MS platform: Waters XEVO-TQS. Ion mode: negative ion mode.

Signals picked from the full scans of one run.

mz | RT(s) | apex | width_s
666.539 | 516 | 2.5e7 | 35
666.091 | 516 | 2.1e7 | 31
832.801 | 518 | 3.8e7 | 53
692.468 | 518 | 3.5e7 | 31
692.532 | 518 | 3.3e7 | 33
692.403 | 518 | 3.3e7 | 31
666.603 | 518 | 2.6e7 | 33
666.283 | 518 | 2.3e7 | 35
693.748 | 518 | 1.6e7 | 24
849.510 | 518 | 1.5e7 | 51
832.353 | 520 | 4.7e7 | 55
692.339 | 520 | 3.7e7 | 35
833.313 | 520 | 3.4e7 | 39
692.596 | 520 | 3.4e7 | 31
692.211 | 520 | 3.2e7 | 29
832.993 | 520 | 3.2e7 | 39
692.276 | 520 | 3.1e7 | 33
692.788 | 520 | 3.1e7 | 27
692.147 | 520 | 3.0e7 | 31
692.916 | 520 | 2.8e7 | 24
666.859 | 520 | 2.5e7 | 29
667.179 | 520 | 2.5e7 | 31
666.219 | 520 | 2.5e7 | 31
693.364 | 520 | 2.4e7 | 24
666.731 | 520 | 2.4e7 | 33
831.968 | 520 | 2.4e7 | 57
667.115 | 520 | 2.2e7 | 31
693.492 | 520 | 2.2e7 | 22
693.428 | 520 | 2.2e7 | 29
666.923 | 520 | 2.1e7 | 33
667.243 | 520 | 2.1e7 | 31
667.371 | 520 | 1.9e7 | 31
667.307 | 520 | 1.9e7 | 33
693.556 | 520 | 1.9e7 | 31
694.260 | 520 | 1.9e7 | 33
666.155 | 520 | 1.8e7 | 33
667.435 | 520 | 1.8e7 | 29
694.068 | 520 | 1.7e7 | 27
693.684 | 520 | 1.6e7 | 27
831.200 | 520 | 1.6e7 | 57
667.563 | 520 | 1.6e7 | 24
849.638 | 520 | 1.6e7 | 47
693.876 | 520 | 1.5e7 | 20
832.224 | 522 | 4.9e7 | 39
155.972 | 522 | 4.5e7 | 59
832.288 | 522 | 4.3e7 | 57
832.481 | 522 | 4.2e7 | 55
832.737 | 522 | 4.0e7 | 55
157.573 | 522 | 3.9e7 | 39
832.161 | 522 | 3.8e7 | 55
157.765 | 522 | 3.6e7 | 59
832.096 | 522 | 3.6e7 | 55
693.108 | 522 | 3.5e7 | 24
157.509 | 522 | 3.5e7 | 59
155.395 | 522 | 3.4e7 | 59
832.929 | 522 | 3.4e7 | 53
693.236 | 522 | 3.4e7 | 20
833.057 | 522 | 3.4e7 | 39
833.121 | 522 | 3.3e7 | 37
833.249 | 522 | 3.3e7 | 37
692.660 | 522 | 3.3e7 | 37
833.441 | 522 | 3.2e7 | 41
833.185 | 522 | 3.2e7 | 39
832.865 | 522 | 3.1e7 | 55
693.172 | 522 | 3.0e7 | 20
833.569 | 522 | 2.9e7 | 39
692.980 | 522 | 2.9e7 | 22
832.032 | 522 | 2.9e7 | 55
833.377 | 522 | 2.8e7 | 43
833.505 | 522 | 2.6e7 | 43
312.347 | 522 | 2.5e7 | 41
133.109 | 522 | 2.5e7 | 16
312.795 | 522 | 2.4e7 | 39
833.697 | 522 | 2.3e7 | 39
155.331 | 522 | 2.1e7 | 57
667.051 | 522 | 1.9e7 | 33
694.196 | 522 | 1.8e7 | 35
666.987 | 522 | 1.8e7 | 37
833.889 | 522 | 1.8e7 | 39
692.019 | 522 | 1.8e7 | 49
831.904 | 522 | 1.8e7 | 55
849.318 | 522 | 1.8e7 | 49
849.382 | 522 | 1.7e7 | 53
694.324 | 522 | 1.7e7 | 33
834.017 | 522 | 1.6e7 | 39
693.620 | 522 | 1.6e7 | 33
849.574 | 522 | 1.5e7 | 51
834.209 | 522 | 1.5e7 | 31
694.388 | 522 | 1.5e7 | 35
849.190 | 522 | 1.5e7 | 35
693.812 | 522 | 1.5e7 | 27
694.452 | 522 | 1.5e7 | 35
834.145 | 522 | 1.5e7 | 51
136.952 | 522 | 1.5e7 | 33
667.691 | 522 | 1.5e7 | 31
325.665 | 524 | 7.7e7 | 18
168.972 | 524 | 6.4e7 | 82
61.765 | 524 | 6.3e7 | 14
169.100 | 524 | 6.1e7 | 80
61.701 | 524 | 5.8e7 | 14
61.637 | 524 | 5.3e7 | 14
157.701 | 524 | 4.0e7 | 59
61.509 | 524 | 3.7e7 | 14
158.149 | 524 | 3.4e7 | 39
157.445 | 524 | 3.2e7 | 20
692.724 | 524 | 3.0e7 | 33
61.445 | 524 | 2.6e7 | 20
693.044 | 524 | 2.6e7 | 22
692.852 | 524 | 2.6e7 | 31
312.091 | 524 | 2.4e7 | 37
158.277 | 524 | 2.1e7 | 18
831.456 | 524 | 1.9e7 | 59
247.737 | 524 | 1.9e7 | 92
247.673 | 524 | 1.8e7 | 86
831.648 | 524 | 1.8e7 | 57
831.328 | 524 | 1.7e7 | 57
831.776 | 524 | 1.7e7 | 59
831.840 | 524 | 1.6e7 | 57
224.877 | 524 | 1.5e7 | 88
159.878 | 524 | 1.5e7 | 35
311.258 | 526 | 1.1e8 | 41
339.304 | 526 | 6.3e7 | 45
155.588 | 526 | 4.5e7 | 59
62.277 | 526 | 4.0e7 | 14
157.893 | 526 | 3.9e7 | 57
155.459 | 526 | 3.8e7 | 22
158.085 | 526 | 3.8e7 | 59
158.213 | 526 | 3.0e7 | 18
693.300 | 526 | 2.8e7 | 24
692.083 | 526 | 2.6e7 | 31
326.626 | 526 | 2.5e7 | 14
833.633 | 526 | 2.3e7 | 39
326.690 | 526 | 2.3e7 | 16
169.484 | 526 | 1.9e7 | 39
833.761 | 526 | 1.8e7 | 53
834.081 | 526 | 1.5e7 | 35
324.961 | 528 | 1.3e8 | 37
155.716 | 528 | 4.3e7 | 59
157.957 | 528 | 3.8e7 | 61
296.851 | 528 | 3.2e7 | 41
297.619 | 528 | 2.6e7 | 35
135.159 | 528 | 2.6e7 | 20
339.880 | 528 | 2.5e7 | 16
135.287 | 528 | 1.6e7 | 10
833.825 | 528 | 1.5e7 | 53
831.264 | 530 | 1.9e7 | 59
324.641 | 536 | 5.3e7 | 47
310.618 | 536 | 4.5e7 | 45
324.577 | 536 | 2.1e7 | 47
831.712 | 536 | 1.7e7 | 57
831.520 | 536 | 1.7e7 | 57
664.490 | 536 | 1.6e7 | 20
664.682 | 536 | 1.5e7 | 12
664.426 | 538 | 1.5e7 | 14
664.618 | 538 | 1.5e7 | 18
255.998 | 540 | 1.8e7 | 55
157.829 | 542 | 3.9e7 | 61
297.299 | 542 | 3.0e7 | 43
312.027 | 542 | 2.7e7 | 33
297.684 | 542 | 2.5e7 | 18
691.123 | 542 | 2.0e7 | 24
691.635 | 542 | 1.7e7 | 29
313.371 | 542 | 1.7e7 | 20
691.443 | 542 | 1.6e7 | 22
691.187 | 542 | 1.6e7 | 31
691.059 | 542 | 1.6e7 | 27
297.876 | 542 | 1.5e7 | 27
325.281 | 544 | 1.3e8 | 41
325.025 | 544 | 1.3e8 | 41
325.089 | 544 | 1.3e8 | 39
310.938 | 544 | 1.3e8 | 37
325.409 | 544 | 1.2e8 | 39
325.537 | 544 | 1.2e8 | 37
310.810 | 544 | 1.1e8 | 37
325.473 | 544 | 1.1e8 | 39
339.048 | 544 | 8.1e7 | 37
339.112 | 544 | 7.9e7 | 41
338.984 | 544 | 7.9e7 | 37
339.176 | 544 | 7.9e7 | 41
311.579 | 544 | 7.6e7 | 18
339.240 | 544 | 7.5e7 | 41
311.643 | 544 | 6.9e7 | 14
339.368 | 544 | 6.7e7 | 41
61.829 | 544 | 6.7e7 | 14
311.707 | 544 | 6.4e7 | 14
62.085 | 544 | 6.4e7 | 14
136.055 | 544 | 6.3e7 | 35
136.247 | 544 | 6.3e7 | 14
135.671 | 544 | 6.3e7 | 37
136.183 | 544 | 6.1e7 | 20
61.893 | 544 | 6.1e7 | 14
135.863 | 544 | 6.1e7 | 37
62.021 | 544 | 6.0e7 | 14
135.735 | 544 | 6.0e7 | 39
61.765 | 544 | 6.0e7 | 14
339.432 | 544 | 5.8e7 | 43
339.560 | 544 | 5.6e7 | 37
61.637 | 544 | 5.6e7 | 14
135.607 | 544 | 5.3e7 | 37
338.728 | 544 | 5.3e7 | 39
62.213 | 544 | 5.2e7 | 14
136.311 | 544 | 5.1e7 | 14
325.922 | 544 | 5.1e7 | 14
155.844 | 544 | 5.1e7 | 59
155.908 | 544 | 4.8e7 | 61
155.780 | 544 | 4.8e7 | 59
155.652 | 544 | 4.5e7 | 59
156.036 | 544 | 4.5e7 | 59
62.277 | 544 | 4.3e7 | 14
135.543 | 544 | 4.3e7 | 37
325.986 | 544 | 4.2e7 | 18
156.100 | 544 | 4.1e7 | 45
297.043 | 544 | 4.0e7 | 35
136.375 | 544 | 4.0e7 | 14
339.752 | 544 | 4.0e7 | 14
296.979 | 544 | 4.0e7 | 45
326.178 | 544 | 3.8e7 | 35
326.050 | 544 | 3.7e7 | 35
339.816 | 544 | 3.7e7 | 12
326.114 | 544 | 3.6e7 | 37
135.479 | 544 | 3.6e7 | 39
297.235 | 544 | 3.6e7 | 39
311.835 | 544 | 3.6e7 | 14
326.242 | 544 | 3.4e7 | 35
297.491 | 544 | 3.4e7 | 39
297.107 | 544 | 3.4e7 | 43
297.363 | 544 | 3.3e7 | 39
297.427 | 544 | 3.2e7 | 41
326.306 | 544 | 3.1e7 | 37
297.555 | 544 | 3.1e7 | 35
136.439 | 544 | 3.0e7 | 14
326.370 | 544 | 3.0e7 | 37
338.664 | 544 | 2.9e7 | 49
339.944 | 544 | 2.8e7 | 33
312.539 | 544 | 2.8e7 | 39
311.963 | 544 | 2.7e7 | 33
296.723 | 544 | 2.6e7 | 39
326.498 | 544 | 2.5e7 | 37
61.445 | 544 | 2.4e7 | 12
340.072 | 544 | 2.4e7 | 16
326.562 | 544 | 2.3e7 | 16
340.137 | 544 | 2.3e7 | 37
312.923 | 544 | 2.3e7 | 35
62.341 | 544 | 2.3e7 | 10
340.008 | 544 | 2.2e7 | 37
312.859 | 544 | 2.2e7 | 39
135.415 | 544 | 2.1e7 | 57
146.878 | 544 | 2.1e7 | 16
255.870 | 544 | 2.0e7 | 59
135.223 | 544 | 2.0e7 | 16
340.201 | 544 | 1.9e7 | 37
340.265 | 544 | 1.9e7 | 41
146.750 | 544 | 1.9e7 | 14
326.754 | 544 | 1.8e7 | 14
146.814 | 544 | 1.8e7 | 12
297.748 | 544 | 1.8e7 | 33
135.351 | 544 | 1.8e7 | 10
146.686 | 544 | 1.7e7 | 49
310.490 | 544 | 1.7e7 | 39
256.126 | 544 | 1.6e7 | 41
327.010 | 544 | 1.6e7 | 43
147.006 | 544 | 1.6e7 | 39
146.622 | 544 | 1.6e7 | 39
146.942 | 544 | 1.6e7 | 57
147.134 | 544 | 1.5e7 | 37
691.251 | 544 | 1.5e7 | 41
340.457 | 544 | 1.5e7 | 45
136.504 | 544 | 1.5e7 | 18
340.713 | 544 | 1.5e7 | 31
691.507 | 544 | 1.5e7 | 33
338.600 | 544 | 1.5e7 | 37
325.153 | 547 | 1.3e8 | 43
325.217 | 547 | 1.3e8 | 43
311.002 | 547 | 1.2e8 | 39
324.833 | 547 | 1.2e8 | 37
310.874 | 547 | 1.2e8 | 37
324.897 | 547 | 1.2e8 | 37
311.066 | 547 | 1.2e8 | 39
311.194 | 547 | 1.2e8 | 37
324.769 | 547 | 1.2e8 | 37
325.345 | 547 | 1.2e8 | 41
311.130 | 547 | 1.2e8 | 39
311.322 | 547 | 1.1e8 | 41
311.386 | 547 | 1.1e8 | 39
310.746 | 547 | 9.9e7 | 37
324.705 | 547 | 9.5e7 | 41
311.450 | 547 | 9.5e7 | 39
325.601 | 547 | 9.2e7 | 16
311.515 | 547 | 8.9e7 | 37
325.730 | 547 | 7.4e7 | 14
338.856 | 547 | 7.4e7 | 37
310.682 | 547 | 7.4e7 | 37
338.920 | 547 | 7.3e7 | 39
135.991 | 547 | 6.8e7 | 39
136.119 | 547 | 6.7e7 | 35
135.927 | 547 | 6.4e7 | 37
61.957 | 547 | 6.2e7 | 14
339.496 | 547 | 6.2e7 | 41
135.799 | 547 | 6.1e7 | 37
338.792 | 547 | 6.0e7 | 39
62.149 | 547 | 5.6e7 | 14
325.794 | 547 | 5.6e7 | 14
339.624 | 547 | 5.5e7 | 14
325.858 | 547 | 5.0e7 | 14
339.688 | 547 | 4.9e7 | 14
61.573 | 547 | 4.8e7 | 14
311.771 | 547 | 4.1e7 | 14
155.524 | 547 | 4.1e7 | 59
297.171 | 547 | 3.8e7 | 43
296.915 | 547 | 3.6e7 | 39
158.021 | 547 | 3.4e7 | 61
135.031 | 547 | 3.3e7 | 16
134.902 | 547 | 3.2e7 | 16
296.787 | 547 | 3.2e7 | 41
311.899 | 547 | 3.1e7 | 33
134.774 | 547 | 3.0e7 | 37
310.554 | 547 | 2.9e7 | 37
312.411 | 547 | 2.8e7 | 37
312.667 | 547 | 2.8e7 | 37
312.603 | 547 | 2.7e7 | 35
326.434 | 547 | 2.6e7 | 41
312.475 | 547 | 2.6e7 | 37
312.219 | 547 | 2.6e7 | 43
312.731 | 547 | 2.5e7 | 39
312.283 | 547 | 2.5e7 | 37
312.987 | 547 | 2.1e7 | 39
313.115 | 547 | 2.0e7 | 47
313.243 | 547 | 1.9e7 | 43
255.742 | 547 | 1.9e7 | 61
313.179 | 547 | 1.9e7 | 45
313.051 | 547 | 1.9e7 | 43
296.659 | 547 | 1.8e7 | 45
340.585 | 547 | 1.8e7 | 10
691.315 | 547 | 1.7e7 | 29
340.329 | 547 | 1.7e7 | 47
340.649 | 547 | 1.6e7 | 31
256.062 | 547 | 1.5e7 | 59
326.946 | 547 | 1.5e7 | 31
326.882 | 547 | 1.5e7 | 33
147.070 | 547 | 1.5e7 | 57
157.637 | 549 | 4.0e7 | 61
156.164 | 549 | 3.9e7 | 59
156.228 | 549 | 3.1e7 | 39
132.917 | 549 | 2.9e7 | 16
134.967 | 549 | 2.8e7 | 61
135.095 | 549 | 2.8e7 | 18
132.725 | 549 | 2.7e7 | 35
133.045 | 549 | 2.6e7 | 16
312.155 | 549 | 2.6e7 | 35
156.292 | 549 | 2.6e7 | 16
132.789 | 549 | 2.5e7 | 37
132.533 | 549 | 2.4e7 | 37
132.981 | 549 | 2.4e7 | 41
133.173 | 549 | 2.4e7 | 16
135.287 | 549 | 1.8e7 | 10
831.392 | 549 | 1.8e7 | 55
326.818 | 549 | 1.8e7 | 31
313.307 | 549 | 1.7e7 | 43
132.405 | 549 | 1.7e7 | 77
691.379 | 549 | 1.6e7 | 39
157.381 | 551 | 2.3e7 | 61
223.852 | 553 | 1.8e7 | 20
223.596 | 553 | 1.8e7 | 22
223.660 | 553 | 1.6e7 | 49
223.980 | 553 | 1.5e7 | 37
223.916 | 553 | 1.5e7 | 45
223.788 | 555 | 1.6e7 | 37
223.724 | 555 | 1.6e7 | 37
232.561 | 563 | 1.7e7 | 12
233.009 | 563 | 1.6e7 | 18
232.497 | 563 | 1.6e7 | 16
134.838 | 565 | 3.3e7 | 35
134.710 | 565 | 3.1e7 | 63
134.646 | 565 | 2.9e7 | 20
132.853 | 565 | 2.6e7 | 59
132.661 | 565 | 2.5e7 | 37
132.597 | 565 | 2.3e7 | 37
134.454 | 565 | 2.1e7 | 39
134.390 | 565 | 2.1e7 | 37
133.237 | 565 | 1.8e7 | 16
232.625 | 565 | 1.7e7 | 39
232.689 | 565 | 1.6e7 | 18
232.753 | 565 | 1.6e7 | 18
232.945 | 565 | 1.5e7 | 18
134.582 | 567 | 2.9e7 | 37
134.518 | 567 | 2.4e7 | 20
58.755 | 571 | 2.2e7 | 14
58.691 | 571 | 2.1e7 | 12
58.627 | 571 | 2.0e7 | 12
58.563 | 571 | 1.8e7 | 14
58.947 | 589 | 3.3e7 | 14
58.755 | 589 | 2.8e7 | 14
59.267 | 589 | 2.6e7 | 12
59.075 | 589 | 2.5e7 | 14
58.691 | 589 | 2.5e7 | 14
59.331 | 589 | 1.7e7 | 14
59.011 | 591 | 3.0e7 | 14
59.203 | 591 | 2.4e7 | 14
58.563 | 591 | 2.0e7 | 14
58.499 | 591 | 1.5e7 | 14
